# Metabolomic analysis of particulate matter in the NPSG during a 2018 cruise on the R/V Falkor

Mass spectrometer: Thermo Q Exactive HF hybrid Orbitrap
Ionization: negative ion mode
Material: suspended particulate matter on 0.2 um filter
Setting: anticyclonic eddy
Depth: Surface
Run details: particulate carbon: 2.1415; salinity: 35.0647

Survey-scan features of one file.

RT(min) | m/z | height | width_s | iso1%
0.09 | 150.066 | 6.9e5 | 5 | -
0.09 | 96.008 | 6.7e5 | 8 | -
0.09 | 85.998 | 6.1e5 | 4 | -
0.09 | 140.046 | 6.0e5 | 4 | -
0.09 | 171.067 | 5.9e5 | 4 | -
0.09 | 114.018 | 5.8e5 | 4 | -
0.09 | 72.992 | 5.5e5 | 4 | -
0.09 | 126.030 | 4.9e5 | 5 | -
0.09 | 154.061 | 4.1e5 | 4 | -
0.09 | 112.998 | 3.6e5 | 5 | -
0.09 | 99.005 | 3.5e5 | 5 | -
0.09 | 101.980 | 3.5e5 | 3 | -
0.09 | 165.041 | 3.1e5 | 4 | -
0.09 | 110.024 | 2.9e5 | 6 | -
0.09 | 101.034 | 2.9e5 | 5 | -
0.10 | 159.834 | 1.6e5 | 4 | -
0.12 | 204.970 | 4.7e5 | 6 | -
0.12 | 310.935 | 3.0e5 | 6 | -
0.14 | 75.008 | 6.9e5 | 10 | -
0.14 | 461.837 | 6.9e5 | 4 | -
0.14 | 734.736 | 6.4e5 | 8 | -
0.14 | 621.816 | 6.1e5 | 7 | -
0.14 | 746.749 | 5.5e5 | 7 | -
0.14 | 674.798 | 5.5e5 | 7 | -
0.14 | 462.869 | 5.4e5 | 8 | -
0.14 | 580.813 | 5.3e5 | 6 | -
0.14 | 864.718 | 4.5e5 | 6 | -
0.14 | 121.028 | 4.4e5 | 6 | -
0.14 | 454.352 | 4.2e5 | 5 | -
0.14 | 116.958 | 4.1e5 | 4 | -
0.14 | 124.000 | 3.8e5 | 27 | -
0.14 | 720.771 | 3.4e5 | 5 | -
0.14 | 716.789 | 3.4e5 | 6 | -
0.14 | 227.397 | 3.1e5 | 8 | -
0.15 | 199.955 | 6.9e5 | 8 | -
0.15 | 663.807 | 6.3e5 | 6 | -
0.15 | 118.941 | 6.0e5 | 12 | -
0.15 | 449.861 | 5.9e5 | 7 | -
0.15 | 178.933 | 5.8e5 | 8 | -
0.15 | 489.853 | 5.7e5 | 7 | -
0.15 | 392.855 | 5.6e5 | 8 | -
0.15 | 305.920 | 5.5e5 | 7 | -
0.15 | 610.823 | 5.5e5 | 7 | -
0.15 | 164.963 | 5.3e5 | 8 | -
0.15 | 60.869 | 4.8e5 | 7 | -
0.15 | 436.835 | 4.4e5 | 4 | -
0.15 | 224.906 | 4.3e5 | 9 | -
0.15 | 383.889 | 4.3e5 | 7 | -
0.15 | 385.866 | 4.1e5 | 4 | -
0.15 | 330.871 | 3.8e5 | 5 | -
0.15 | 471.834 | 3.7e5 | 4 | -
0.15 | 138.940 | 3.6e5 | 7 | -
0.15 | 473.860 | 3.4e5 | 4 | -
0.15 | 345.912 | 3.4e5 | 5 | -
0.15 | 190.943 | 3.3e5 | 14 | -
0.15 | 574.820 | 2.9e5 | 8 | -
0.17 | 409.867 | 5.7e5 | 8 | -
0.17 | 158.934 | 3.7e5 | 7 | -
0.17 | 72.008 | 3.7e5 | 9 | -
0.17 | 115.002 | 2.5e5 | 17 | -
0.18 | 80.964 | 6.0e5 | 33 | -
0.18 | 264.899 | 3.1e5 | 9 | -
0.18 | 112.984 | 2.2e5 | 26 | -
0.20 | 117.018 | 4.2e5 | 16 | -
0.20 | 123.901 | 2.9e5 | 31 | -
0.20 | 173.081 | 1.5e5 | 16 | -
0.20 | 309.951 | 1.5e5 | 15 | -
0.21 | 185.975 | 2.9e5 | 18 | -
0.21 | 96.969 | 2.0e5 | 95 | -
0.21 | 378.874 | 2.0e5 | 33 | -
0.23 | 73.028 | 4.9e5 | 211 | -
0.23 | 227.392 | 2.4e5 | 12 | -
0.23 | 60.016 | 1.2e5 | 29 | -
0.24 | 250.920 | 4.8e5 | 16 | -
0.24 | 286.923 | 2.5e5 | 21 | -
0.24 | 515.831 | 2.3e5 | 12 | -
0.24 | 291.895 | 1.8e5 | 11 | -
0.24 | 95.024 | 1.5e5 | 18 | -
0.26 | 312.902 | 4.8e5 | 35 | -
0.26 | 60.974 | 1.9e5 | 26 | -
0.26 | 111.044 | 1.8e5 | 51 | -
0.27 | 61.115 | 6.3e5 | 13 | -
0.27 | 60.869 | 6.2e5 | 6 | -
0.27 | 336.889 | 3.2e5 | 14 | -
0.27 | 352.894 | 2.7e5 | 23 | -
0.27 | 283.906 | 2.4e5 | 11 | -
0.27 | 131.035 | 1.8e5 | 15 | -
0.27 | 288.888 | 1.1e5 | 7 | -
0.29 | 171.066 | 1.6e5 | 4 | -
0.30 | 418.866 | 3.1e5 | 22 | -
0.30 | 60.957 | 1.9e5 | 10 | -
0.32 | 200.173 | 1.5e5 | 23 | -
0.33 | 227.201 | 1.8e5 | 5 | -
0.37 | 194.905 | 3.3e5 | 85 | -
0.37 | 227.389 | 2.2e5 | 11 | -
0.37 | 287.114 | 1.4e5 | 7 | -
0.38 | 245.139 | 1.1e5 | 10 | -
0.38 | 94.992 | 8.6e4 | 7 | -
0.40 | 181.958 | 1.3e5 | 17 | -
0.40 | 299.150 | 1.3e5 | 6 | -
